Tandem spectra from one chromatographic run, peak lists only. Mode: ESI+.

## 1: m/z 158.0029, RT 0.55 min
78.9972,10
97.0076,39
106.9919,50
125.0025,100
130.0078,2
148.0183,3
158.0028,3

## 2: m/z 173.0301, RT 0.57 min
84.9598,2
97.0076,2
99.0033,10
104.0084,1
122.0192,60
131.9060,6
132.0036,17
150.0143,100
173.0299,2

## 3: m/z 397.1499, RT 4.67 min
227.1070,43
241.1234,40
245.1169,44
259.1332,40
273.1125,45
287.1283,71
315.1226,67
333.1335,100
343.1179,41
351.1439,71
361.1263,88
379.1363,96
379.1784,40
380.1352,46

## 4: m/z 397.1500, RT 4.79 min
227.1075,52
241.1228,49
269.1177,46
273.1125,53
287.1284,73
315.1228,76
315.1593,52
333.1335,100
343.1554,46
351.1436,57
361.1287,82
361.1661,65
365.1311,53
379.1353,93

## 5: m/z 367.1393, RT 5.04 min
229.1225,23
257.1173,28
275.1282,24
285.1127,26
285.1487,34
303.1233,48
303.1594,33
321.1337,34
331.1174,27
331.1547,38
349.1285,49
349.1652,36
350.1634,24
367.1363,100

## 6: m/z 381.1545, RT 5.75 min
243.1379,29
271.1326,39
289.1440,29
299.1278,48
317.1386,56
317.1750,32
327.1591,29
335.1489,46
345.1328,38
345.1704,47
349.2104,48
363.1434,64
363.1812,44
381.1515,100

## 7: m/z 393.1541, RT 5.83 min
241.1223,11
255.1379,14
283.1328,15
311.1279,15
311.1646,15
329.1381,22
329.1752,19
339.1603,11
347.1487,21
357.1327,13
357.1701,19
375.1431,28
375.1815,23
393.1521,100

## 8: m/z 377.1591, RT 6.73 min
119.0858,7
253.1221,8
271.1357,8
271.1674,7
285.1482,11
299.1642,7
313.1435,13
313.1801,11
331.1546,13
341.1374,9
341.1755,14
359.1481,18
359.1861,16
377.1571,100

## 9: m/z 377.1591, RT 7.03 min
107.0859,11
109.0648,10
145.1015,10
171.1163,10
285.1486,10
313.1433,14
313.1800,20
331.1543,15
331.1910,13
341.1379,12
341.1753,16
359.1479,24
359.1863,23
377.1567,100

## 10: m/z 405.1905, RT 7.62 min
95.0492,9
95.0857,8
109.1010,8
123.0807,9
135.0804,9
173.0964,8
341.1752,14
345.1702,9
359.1858,18
369.1659,10
369.2061,9
387.1777,21
387.2188,9
405.1885,100

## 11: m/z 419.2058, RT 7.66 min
81.0701,45
93.0698,46
97.0650,70
105.0699,49
109.0649,50
119.0855,57
123.0419,53
123.0803,56
133.1012,46
135.0804,45
355.1920,65
373.2011,44
383.1836,66
401.1971,100

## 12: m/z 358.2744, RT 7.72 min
206.0789,14
323.1857,1
358.2743,100

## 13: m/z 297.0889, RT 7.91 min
93.0700,26
107.0855,30
119.0855,33
121.1012,28
123.0803,34
145.1009,27
157.1010,26
159.1171,30
187.1118,27
219.1377,25
261.1482,26
279.1623,27
280.1627,41
297.0851,100

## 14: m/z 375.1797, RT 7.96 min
107.0857,6
109.0647,7
123.0804,7
135.0805,7
151.0750,8
229.1230,8
247.1323,6
311.1641,9
311.1998,7
329.1743,9
339.1584,7
357.1682,14
357.2043,11
375.1779,100

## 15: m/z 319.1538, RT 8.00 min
107.0854,12
145.1010,11
157.1015,11
185.1323,10
255.1379,11
255.1743,11
259.0969,13
273.1120,19
273.1485,16
273.1842,12
283.1696,12
301.1433,24
301.1798,26
319.1522,100

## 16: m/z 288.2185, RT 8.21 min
95.0858,14
97.0651,19
107.0859,12
109.1012,13
111.0806,21
113.0598,16
119.0856,11
121.1012,12
123.0803,12
126.0371,11
193.1223,13
253.1804,11
270.1541,12
288.2195,100

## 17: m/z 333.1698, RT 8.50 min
95.0856,15
119.0855,14
123.0805,14
135.0805,14
145.1012,17
159.1172,15
255.1380,13
269.1542,16
273.1490,14
287.1645,26
297.1487,16
315.1591,29
315.1960,27
333.1676,100

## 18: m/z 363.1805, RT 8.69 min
90.9770,19
99.0442,19
107.0859,22
119.0856,21
123.0804,25
135.0805,20
159.1170,20
305.2529,21
314.2583,43
317.1747,24
327.1574,22
345.1703,28
345.2064,24
363.1773,100

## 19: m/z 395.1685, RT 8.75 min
81.0700,7
95.0492,6
95.0855,7
107.0854,7
109.0648,7
119.0853,7
121.1011,6
123.0802,8
131.0856,6
157.1012,5
333.2086,11
359.1831,6
360.1870,6
395.1703,100

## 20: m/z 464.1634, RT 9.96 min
194.1152,32
208.1309,28
318.2405,3
336.2511,100
464.1632,14

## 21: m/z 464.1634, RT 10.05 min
180.0995,22
194.1151,30
318.2407,3
336.2510,100
464.1631,10

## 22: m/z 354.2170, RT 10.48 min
178.1203,7
192.0995,14
318.2407,100
354.2177,31

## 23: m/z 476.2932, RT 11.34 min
291.0782,29
347.1410,40
403.2036,100
459.2661,43

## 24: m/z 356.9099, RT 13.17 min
80.9478,1
90.9768,100
123.0416,2
209.0781,2
220.9348,78
288.9223,34

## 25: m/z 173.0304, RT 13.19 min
80.9928,1
90.9034,2
97.0077,2
99.0034,10
104.0086,2
122.0194,58
131.9299,2
132.0037,19
145.0354,2
149.9407,8
150.0144,100
173.0303,5

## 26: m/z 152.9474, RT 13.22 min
88.0044,19
88.9525,10
89.0021,100
97.0096,9
98.0073,36
100.0143,35
101.0113,14
111.0805,11
111.9684,46
112.0180,24
117.9595,24
129.9790,21
135.9702,14
140.9754,10

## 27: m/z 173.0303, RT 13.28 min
80.9928,1
90.9033,3
97.0077,2
99.0033,10
104.0085,2
122.0193,58
131.9299,3
132.0036,17
145.0354,2
149.9406,9
150.0143,100
173.0303,4

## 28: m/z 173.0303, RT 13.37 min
80.9927,1
90.9033,4
97.0077,2
99.0033,10
104.0086,2
122.0193,55
131.9298,4
132.0036,18
145.0356,2
149.9405,14
150.0143,100
167.9510,1
173.0303,3

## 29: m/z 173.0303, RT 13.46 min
90.9033,6
97.0077,2
99.0033,9
104.0086,1
122.0193,58
131.9298,5
132.0036,17
148.9772,2
149.9405,20
149.9613,1
149.9812,2
150.0143,100
167.9511,1
173.0298,3

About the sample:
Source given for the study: environmental samples
Acquired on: Q Exactive
Sample: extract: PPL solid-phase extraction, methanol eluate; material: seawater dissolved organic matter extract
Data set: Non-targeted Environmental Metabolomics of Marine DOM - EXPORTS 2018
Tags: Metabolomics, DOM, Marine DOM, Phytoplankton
